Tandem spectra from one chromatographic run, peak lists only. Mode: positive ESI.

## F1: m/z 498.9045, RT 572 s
(114.056,24%)
(121.062,38%)
(125.022,28%)
(158.965,100%)
(159.966,28%)
(165.124,24%)
(179.102,25%)
(198.115,27%)
(212.236,26%)
(226.951,73%)
(227.949,27%)
(259.130,33%)
(289.166,23%)
(295.139,25%)
(311.158,44%)
(386.928,30%)
(390.267,56%)
(395.224,35%)
(455.346,29%)
(496.287,29%)
(496.327,27%)
(497.264,30%)

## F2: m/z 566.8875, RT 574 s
(109.100,14%)
(148.114,14%)
(149.133,15%)
(158.961,51%)
(159.117,13%)
(176.122,13%)
(196.121,13%)
(226.950,100%)
(227.958,13%)
(240.143,17%)
(257.270,20%)
(270.173,19%)
(285.299,23%)
(296.980,13%)
(311.304,15%)
(314.299,13%)
(399.243,15%)
(401.751,15%)
(499.297,13%)
(515.307,14%)
(552.533,15%)
(565.353,44%)

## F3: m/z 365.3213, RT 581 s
(90.976,48%)
(100.873,60%)
(107.014,59%)
(119.083,55%)
(123.099,53%)
(131.089,42%)
(133.106,62%)
(137.131,51%)
(142.078,45%)
(145.063,38%)
(154.181,40%)
(158.961,100%)
(158.984,47%)
(159.115,65%)
(163.146,53%)
(177.124,39%)
(181.085,46%)
(204.069,39%)
(223.128,40%)
(237.108,41%)
(303.154,42%)
(317.214,44%)

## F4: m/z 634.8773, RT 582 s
(161.093,10%)
(184.081,13%)
(199.155,13%)
(202.957,10%)
(209.178,11%)
(220.072,12%)
(226.950,100%)
(227.953,11%)
(237.074,10%)
(237.138,14%)
(263.090,10%)
(272.092,10%)
(313.252,10%)
(333.323,10%)
(352.891,12%)
(380.352,18%)
(413.201,12%)
(466.014,10%)
(501.308,10%)
(567.390,10%)
(569.445,16%)
(632.442,18%)

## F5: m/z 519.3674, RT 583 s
(163.144,20%)
(168.140,27%)
(212.232,19%)
(217.204,22%)
(249.108,21%)
(325.177,21%)
(357.227,18%)
(365.196,29%)
(385.177,21%)
(402.851,21%)
(407.233,57%)
(408.237,19%)
(431.322,31%)
(459.426,20%)
(460.380,20%)
(467.345,19%)
(473.142,20%)
(516.435,19%)
(517.303,40%)
(517.377,20%)
(517.440,20%)
(519.367,100%)

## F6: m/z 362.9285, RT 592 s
(55.000,21%)
(90.978,15%)
(109.113,33%)
(158.963,100%)
(159.966,17%)
(180.967,20%)
(223.234,21%)
(226.168,20%)
(226.953,65%)
(247.094,13%)
(249.171,11%)
(300.283,15%)
(303.168,13%)
(308.249,24%)
(311.263,32%)
(335.789,10%)
(343.177,23%)
(345.203,13%)
(347.313,18%)
(361.172,25%)
(361.232,35%)
(361.273,30%)

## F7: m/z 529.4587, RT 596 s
(116.074,15%)
(122.859,18%)
(181.053,15%)
(184.222,17%)
(192.048,15%)
(205.869,23%)
(226.941,21%)
(239.149,17%)
(240.911,15%)
(301.136,15%)
(319.152,14%)
(336.209,19%)
(432.368,16%)
(454.243,18%)
(472.417,15%)
(473.398,14%)
(486.834,18%)
(526.341,21%)
(527.405,16%)
(527.440,30%)
(527.479,16%)
(529.458,100%)

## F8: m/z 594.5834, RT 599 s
(158.960,9%)
(235.206,9%)
(256.263,12%)
(269.245,9%)
(274.271,9%)
(283.260,60%)
(284.262,15%)
(286.298,9%)
(312.318,16%)
(316.896,9%)
(335.203,9%)
(338.340,61%)
(339.343,23%)
(340.349,10%)
(356.357,11%)
(365.343,15%)
(484.502,9%)
(591.416,23%)
(591.549,16%)
(592.424,11%)
(592.571,34%)
(594.581,100%)

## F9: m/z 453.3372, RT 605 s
(97.070,27%)
(123.042,25%)
(139.031,23%)
(153.054,22%)
(163.945,21%)
(177.167,25%)
(187.036,100%)
(188.044,25%)
(189.042,51%)
(207.095,22%)
(209.081,21%)
(235.130,25%)
(251.118,28%)
(267.125,26%)
(274.226,29%)
(282.184,40%)
(385.303,48%)
(387.148,25%)
(413.290,24%)
(414.185,23%)
(451.241,28%)
(451.311,32%)

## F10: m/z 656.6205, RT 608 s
(106.951,17%)
(161.131,16%)
(174.143,16%)
(235.135,21%)
(244.133,17%)
(255.242,19%)
(269.951,16%)
(300.225,16%)
(303.179,19%)
(307.122,17%)
(356.361,16%)
(389.264,19%)
(393.226,16%)
(404.323,16%)
(411.303,20%)
(412.357,16%)
(502.887,16%)
(590.558,32%)
(615.911,17%)
(653.610,17%)
(654.466,19%)
(656.615,100%)

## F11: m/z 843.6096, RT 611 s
(122.097,58%)
(184.077,91%)
(226.944,45%)
(227.952,53%)
(274.130,60%)
(277.155,48%)
(362.692,52%)
(362.923,46%)
(470.271,48%)
(515.909,57%)
(585.518,45%)
(647.436,46%)
(772.608,46%)
(775.524,60%)
(781.534,46%)
(783.516,99%)
(784.607,48%)
(787.534,59%)
(840.357,47%)
(841.539,57%)
(841.579,61%)
(843.609,100%)

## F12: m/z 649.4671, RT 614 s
(93.073,8%)
(170.802,9%)
(211.059,9%)
(213.073,20%)
(215.160,11%)
(226.947,12%)
(231.087,9%)
(309.278,13%)
(362.960,9%)
(535.320,11%)
(536.325,14%)
(537.333,13%)
(579.359,12%)
(582.508,12%)
(583.431,12%)
(584.434,9%)
(589.451,13%)
(646.613,10%)
(647.447,92%)
(647.558,24%)
(647.611,11%)
(649.463,100%)

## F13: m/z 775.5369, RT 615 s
(151.150,7%)
(166.142,8%)
(184.071,100%)
(186.075,9%)
(226.953,16%)
(243.943,7%)
(282.291,9%)
(285.296,7%)
(297.210,7%)
(318.302,7%)
(329.232,12%)
(362.928,10%)
(378.903,8%)
(431.921,7%)
(578.560,13%)
(596.568,12%)
(597.556,9%)
(614.571,23%)
(674.556,7%)
(717.475,8%)
(731.503,12%)
(775.526,74%)

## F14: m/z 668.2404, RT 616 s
(131.092,36%)
(149.096,35%)
(158.961,37%)
(226.948,100%)
(269.098,35%)
(304.215,51%)
(349.247,34%)
(405.187,40%)
(435.202,37%)
(437.312,34%)
(481.355,39%)
(498.902,35%)
(535.544,34%)
(601.069,36%)
(601.511,40%)
(664.380,41%)
(664.499,34%)
(665.295,37%)
(665.603,54%)
(666.471,39%)
(666.596,43%)
(666.651,36%)

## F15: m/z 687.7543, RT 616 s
(137.128,35%)
(151.075,32%)
(158.956,28%)
(184.071,100%)
(226.947,75%)
(228.962,32%)
(307.227,35%)
(311.256,79%)
(324.855,36%)
(420.886,28%)
(438.290,32%)
(547.499,52%)
(596.494,31%)
(616.554,28%)
(629.569,30%)
(652.618,30%)
(667.738,32%)
(668.260,56%)
(668.744,28%)
(684.474,57%)
(685.438,42%)
(685.492,39%)

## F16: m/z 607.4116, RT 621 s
(71.096,17%)
(147.116,17%)
(163.117,22%)
(183.125,17%)
(211.099,18%)
(251.131,20%)
(256.222,18%)
(279.133,20%)
(283.260,78%)
(301.761,18%)
(308.910,19%)
(357.269,17%)
(391.280,19%)
(405.207,17%)
(515.357,23%)
(603.583,32%)
(604.385,21%)
(605.380,22%)
(605.421,25%)
(605.478,34%)
(605.500,22%)
(607.413,100%)

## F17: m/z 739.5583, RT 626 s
(80.066,17%)
(137.135,16%)
(163.146,16%)
(164.014,16%)
(184.072,100%)
(226.947,24%)
(279.262,18%)
(326.247,18%)
(352.914,18%)
(361.267,36%)
(362.923,25%)
(371.218,18%)
(372.227,23%)
(372.288,18%)
(378.281,43%)
(388.193,16%)
(463.394,20%)
(575.425,45%)
(577.431,21%)
(701.433,20%)
(737.563,16%)
(739.563,57%)

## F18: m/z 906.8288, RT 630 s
(155.103,17%)
(158.966,17%)
(187.157,16%)
(216.920,21%)
(226.950,36%)
(270.981,17%)
(294.951,17%)
(299.240,15%)
(301.022,14%)
(326.075,14%)
(362.925,25%)
(430.912,100%)
(432.910,22%)
(488.222,17%)
(498.898,20%)
(566.895,47%)
(605.373,16%)
(724.594,15%)
(836.567,16%)
(845.582,18%)
(903.612,18%)
(904.663,27%)

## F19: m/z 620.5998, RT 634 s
(137.093,15%)
(209.135,14%)
(242.746,12%)
(251.185,13%)
(263.119,17%)
(280.349,13%)
(310.299,13%)
(311.291,65%)
(312.295,23%)
(336.323,38%)
(337.326,13%)
(340.380,14%)
(341.143,14%)
(380.174,12%)
(402.234,14%)
(402.262,13%)
(419.309,13%)
(449.301,16%)
(529.440,12%)
(556.322,14%)
(617.487,14%)
(620.599,100%)

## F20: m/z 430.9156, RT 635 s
(90.976,28%)
(158.963,100%)
(164.078,31%)
(165.098,35%)
(189.124,35%)
(197.973,31%)
(214.187,24%)
(226.952,49%)
(231.101,24%)
(261.074,31%)
(287.198,25%)
(296.288,21%)
(311.295,25%)
(318.161,26%)
(329.243,23%)
(384.705,23%)
(428.193,20%)
(429.165,36%)
(429.288,9%)
(429.330,31%)

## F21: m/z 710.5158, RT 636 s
(93.925,45%)
(115.082,46%)
(151.148,43%)
(164.004,98%)
(184.073,50%)
(263.119,38%)
(263.161,40%)
(379.323,68%)
(386.260,39%)
(397.344,46%)
(547.490,40%)
(565.545,42%)
(569.563,58%)
(571.501,39%)
(640.687,42%)
(655.473,71%)
(667.459,100%)
(667.510,41%)
(669.478,50%)
(708.543,45%)
(708.615,53%)
(710.509,56%)

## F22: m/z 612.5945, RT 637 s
(119.087,19%)
(201.176,21%)
(223.059,15%)
(255.226,17%)
(256.270,15%)
(270.984,19%)
(279.112,18%)
(283.259,42%)
(284.292,56%)
(285.294,22%)
(311.287,17%)
(312.321,18%)
(317.229,15%)
(354.152,15%)
(442.493,18%)
(499.720,18%)
(547.439,25%)
(572.025,17%)
(596.504,15%)
(609.322,17%)
(609.388,17%)
(612.596,100%)

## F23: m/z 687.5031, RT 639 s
(135.116,36%)
(181.088,36%)
(184.069,78%)
(199.917,37%)
(300.935,40%)
(306.213,38%)
(311.253,91%)
(313.270,33%)
(329.247,34%)
(371.245,35%)
(378.291,45%)
(395.097,41%)
(402.365,35%)
(472.909,35%)
(559.817,37%)
(619.523,100%)
(620.524,81%)
(621.595,35%)
(623.459,39%)
(685.433,70%)
(685.545,69%)
(685.606,72%)

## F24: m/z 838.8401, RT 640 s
(123.044,16%)
(158.959,14%)
(163.073,18%)
(184.072,36%)
(184.098,16%)
(185.076,16%)
(226.949,23%)
(254.198,15%)
(294.943,14%)
(302.120,14%)
(337.220,15%)
(350.199,14%)
(362.929,61%)
(429.082,16%)
(430.912,100%)
(431.917,22%)
(564.226,15%)
(569.487,15%)
(645.180,16%)
(766.477,14%)
(783.525,15%)
(804.548,15%)

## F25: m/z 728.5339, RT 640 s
(132.084,20%)
(139.007,20%)
(143.909,20%)
(155.183,21%)
(184.073,100%)
(226.948,25%)
(276.940,20%)
(364.284,23%)
(395.332,21%)
(661.476,28%)
(662.491,25%)
(662.604,34%)
(663.598,26%)
(682.499,23%)
(685.435,23%)
(725.554,29%)
(725.675,25%)
(726.464,27%)
(726.527,22%)
(726.621,21%)
(726.705,27%)
(728.534,39%)

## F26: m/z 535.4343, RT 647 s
(107.045,23%)
(141.055,25%)
(197.973,22%)
(227.178,25%)
(249.181,27%)
(251.125,30%)
(263.151,22%)
(264.253,24%)
(265.959,26%)
(293.168,24%)
(311.291,27%)
(321.237,24%)
(330.236,24%)
(389.303,27%)
(412.320,23%)
(449.335,25%)
(488.930,27%)
(503.332,23%)
(517.382,24%)
(532.378,22%)
(533.334,33%)
(535.435,100%)

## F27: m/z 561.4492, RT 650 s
(123.121,14%)
(133.106,12%)
(164.146,13%)
(181.082,13%)
(201.167,12%)
(219.097,13%)
(243.065,13%)
(260.236,12%)
(265.168,12%)
(289.217,15%)
(307.199,14%)
(334.104,16%)
(349.277,12%)
(357.119,16%)
(387.281,17%)
(393.253,11%)
(461.342,12%)
(532.681,14%)
(558.522,17%)
(559.389,26%)
(559.429,12%)
(561.448,100%)

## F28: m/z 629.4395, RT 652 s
(98.072,18%)
(158.965,15%)
(169.101,13%)
(183.914,12%)
(226.946,11%)
(277.181,12%)
(299.213,13%)
(307.237,12%)
(327.229,12%)
(432.360,14%)
(468.999,12%)
(490.955,13%)
(493.413,11%)
(503.301,12%)
(561.240,13%)
(561.446,100%)
(562.456,29%)
(571.392,11%)
(611.575,12%)
(626.621,11%)
(627.473,12%)
(627.591,26%)

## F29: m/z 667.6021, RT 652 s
(149.058,18%)
(158.964,20%)
(174.038,23%)
(226.950,39%)
(259.098,19%)
(277.215,21%)
(309.277,17%)
(310.291,23%)
(328.291,19%)
(337.191,19%)
(367.252,20%)
(400.090,21%)
(539.404,22%)
(544.507,19%)
(561.419,18%)
(569.491,20%)
(634.425,20%)
(664.276,22%)
(664.458,29%)
(665.306,18%)
(665.447,37%)
(667.594,100%)

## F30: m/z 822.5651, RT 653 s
(95.089,17%)
(133.126,22%)
(146.002,20%)
(158.962,50%)
(164.009,42%)
(184.070,66%)
(185.079,17%)
(203.181,19%)
(205.059,17%)
(207.998,20%)
(226.949,100%)
(402.190,21%)
(502.877,21%)
(569.492,17%)
(641.544,21%)
(689.479,24%)
(761.506,24%)
(762.502,20%)
(786.530,17%)
(804.540,81%)
(805.556,26%)
(806.671,17%)

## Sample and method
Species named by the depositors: Bryozoan and Tunicates
MS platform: maXis
Study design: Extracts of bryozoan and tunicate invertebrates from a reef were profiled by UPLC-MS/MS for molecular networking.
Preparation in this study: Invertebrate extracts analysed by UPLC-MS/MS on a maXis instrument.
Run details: material: invertebrate extract (bryozoan or tunicate); method: UPLC-MS/MS, maXis
Study: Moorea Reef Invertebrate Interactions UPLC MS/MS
